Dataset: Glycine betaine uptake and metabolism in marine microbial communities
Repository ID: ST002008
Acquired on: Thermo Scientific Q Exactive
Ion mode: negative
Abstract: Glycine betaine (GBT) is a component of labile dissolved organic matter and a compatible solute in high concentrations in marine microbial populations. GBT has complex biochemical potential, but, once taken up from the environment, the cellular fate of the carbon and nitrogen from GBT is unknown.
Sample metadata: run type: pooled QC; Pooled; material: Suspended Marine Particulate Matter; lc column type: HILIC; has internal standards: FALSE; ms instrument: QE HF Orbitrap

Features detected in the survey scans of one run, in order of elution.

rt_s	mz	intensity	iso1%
145	167.0567	1.1e5	-
146	60.8695	6.9e5	-
146	61.0085	2.3e5	-
146	99.9246	1.6e5	-
146	137.9394	1.3e5	-
147	284.2677	3.5e5	-
147	154.0864	1.8e5	-
147	159.1017	1.2e5	-
148	90.0085	2.7e5	-
148	239.1062	1.1e5	-
149	118.0398	5.2e5	-
149	61.0269	3.8e5	-
149	170.0814	3.1e5	-
149	189.0773	2.9e5	-
149	183.1019	2.5e5	-
149	165.0774	1.6e5	-
149	89.0132	9.7e4	-
150	169.0078	2.6e5	-
150	187.1332	1.6e5	-
150	199.0969	1.4e5	-
150	92.0493	1.2e5	-
151	325.1853	1.5e5	-
151	281.1603	1.3e5	-
152	61.0038	3.1e5	-
154	150.0009	3.6e5	-
154	135.0441	2.6e5	-
155	65.0133	8.4e5	-
155	92.0241	6.8e5	-
155	68.0129	6.0e5	-
155	136.0505	5.2e5	-
155	99.0188	4.0e5	-
155	111.0552	3.9e5	-
155	311.1686	1.5e5	-
155	81.0445	4.0e5	-
155	173.0817	2.2e5	-
156	115.0389	1.3e5	-
157	148.9999	2.8e5	-
157	157.0861	2.6e5	-
157	60.9789	2.1e5	-
157	227.2013	1.5e5	-
157	227.9519	1.5e5	-
159	60.8695	6.7e5	-
159	187.0971	1.3e5	-
160	120.0555	8.6e5	-
160	121.0507	8.5e5	-
160	60.9665	7.9e5	-
160	131.0352	7.9e5	-
160	171.0667	7.8e5	-
160	130.0399	7.4e5	-
160	173.1175	7.2e5	-
160	92.0204	7.2e5	-
160	157.0509	7.0e5	-
160	186.0778	6.9e5	-
160	105.0446	6.8e5	-
160	118.0399	6.6e5	-
160	163.0616	6.3e5	-
160	133.0508	5.9e5	-
160	134.0348	5.8e5	-
160	147.0666	5.5e5	-
160	159.0666	5.4e5	-
160	148.0506	5.3e5	-
160	150.0663	5.3e5	-
160	124.0505	4.2e5	-
160	146.0713	4.0e5	-
160	144.0556	4.0e5	-
160	172.0619	3.8e5	-
160	162.0776	3.5e5	-
160	177.0773	3.2e5	-
160	110.0347	2.9e5	-
160	138.0662	2.7e5	-
160	135.0665	2.5e5	-
160	239.1057	2.2e5	-
160	189.0772	2.1e5	-
160	161.0819	2.0e5	-
160	336.3272	1.1e5	-
160	167.0865	1.0e5	-
161	93.0001	7.2e5	-
161	513.3295	6.9e5	-
161	96.9588	6.7e5	-
161	104.0163	6.3e5	-
161	569.2645	3.4e5	-
161	143.0703	3.0e5	-
162	357.0617	8.5e5	-
162	61.0166	7.2e5	-
162	178.0265	5.8e5	-
162	159.1017	5.7e5	-
162	243.1599	2.8e5	-
162	213.0117	2.7e5	-
162	129.0546	1.6e5	-
162	288.1567	1.5e5	-
163	165.0185	3.7e5	-
163	96.0555	2.2e5	-
163	188.0926	1.3e5	-
164	88.0027	1.4e5	-
165	60.8693	6.3e5	-
166	61.0359	2.2e5	-
166	61.0018	8.8e5	-
166	145.0509	7.6e5	-
166	121.0507	4.7e5	-
166	134.0713	1.2e5	-
166	134.8936	1.2e5	-
166	111.0188	1.1e5	-
167	60.8695	7.6e5	-
167	61.0050	2.2e5	-
167	146.9650	1.1e5	-
168	60.9825	7.7e5	-
168	102.0548	1.4e5	-
168	97.0395	1.2e5	-
169	164.0344	2.3e5	-
169	89.0231	9.7e4	-
170	61.0269	3.2e5	-
170	99.9246	1.4e5	-
171	60.9667	8.7e5	-
171	61.9977	4.3e5	-
172	118.9258	9.9e4	-
173	90.9701	2.1e5	-
173	239.1399	1.4e5	-
174	122.9664	1.6e5	-
174	129.0546	9.2e4	-
174	239.1127	8.6e4	-
176	74.0234	1.6e5	-
176	100.0028	1.1e5	-
176	128.0342	1.0e5	-
177	60.8695	7.5e5	-
177	133.0509	2.8e5	-
177	210.0589	2.3e5	-
177	74.9925	1.8e5	-
177	177.0772	1.0e5	-
178	147.0666	2.6e5	-
178	134.0713	1.5e5	-
178	92.0493	1.3e5	-
178	121.0394	9.0e4	-
179	97.0395	1.7e5	-
179	87.0188	1.5e5	-
180	101.0344	1.1e5	-
181	60.8695	8.4e5	-
181	61.1144	8.4e5	-
181	65.0133	5.7e5	-
181	110.0348	1.8e5	-
181	112.9980	1.5e5	-
182	60.9736	1.6e5	-
182	133.9906	1.4e5	-
183	82.0398	7.8e5	-
184	138.0661	1.8e5	-
184	123.9009	1.3e5	-
185	61.0173	6.1e5	-
185	65.9971	1.4e5	-
185	115.0389	1.3e5	-
187	146.9649	1.4e5	-
188	121.0508	4.1e5	-
188	157.0510	3.7e5	-
188	80.0105	1.5e5	-
188	189.0772	1.3e5	-
189	132.0556	7.2e5	-
189	110.0347	1.3e5	-
189	96.0079	1.0e5	-
189	168.0493	8.7e4	-
191	60.9666	9.4e5	-
191	60.9790	2.7e5	-
191	188.9387	1.8e5	-
193	60.8695	6.7e5	-
193	61.0268	2.5e5	-
193	215.0737	2.3e5	-
193	214.0800	1.8e5	-
194	194.9052	3.0e5	-
194	162.9592	2.2e5	-
194	239.1396	1.4e5	-
194	101.0232	9.0e4	-
195	325.1844	1.3e5	-
195	146.9649	1.2e5	-
195	239.1127	8.8e4	-
196	61.0037	2.9e5	-
196	560.8757	2.0e5	-
196	124.0505	2.0e5	-
197	145.0509	5.4e5	-
197	154.0863	1.5e5	-
198	105.0445	4.2e5	-
198	61.0358	3.5e5	-
198	61.0095	1.4e5	-
199	122.9663	1.6e5	-
201	141.0001	9.6e4	-
202	130.0630	1.6e5	-
202	137.9395	1.4e5	-
203	311.1688	1.4e5	-
203	99.9246	1.1e5	-
204	132.0556	8.8e5	-
204	105.0446	6.0e5	-
204	118.0399	4.0e5	-
204	144.0557	2.0e5	-
204	88.0027	1.3e5	-
205	61.0268	2.8e5	-
205	60.9781	2.2e5	-
205	129.0550	1.4e5	-
206	110.9746	4.4e5	-
206	175.0616	2.2e5	-
206	227.2014	2.0e5	-
206	213.0727	1.7e5	-
207	125.0344	1.9e5	-
207	123.9009	1.1e5	-
208	92.0242	8.3e5	-
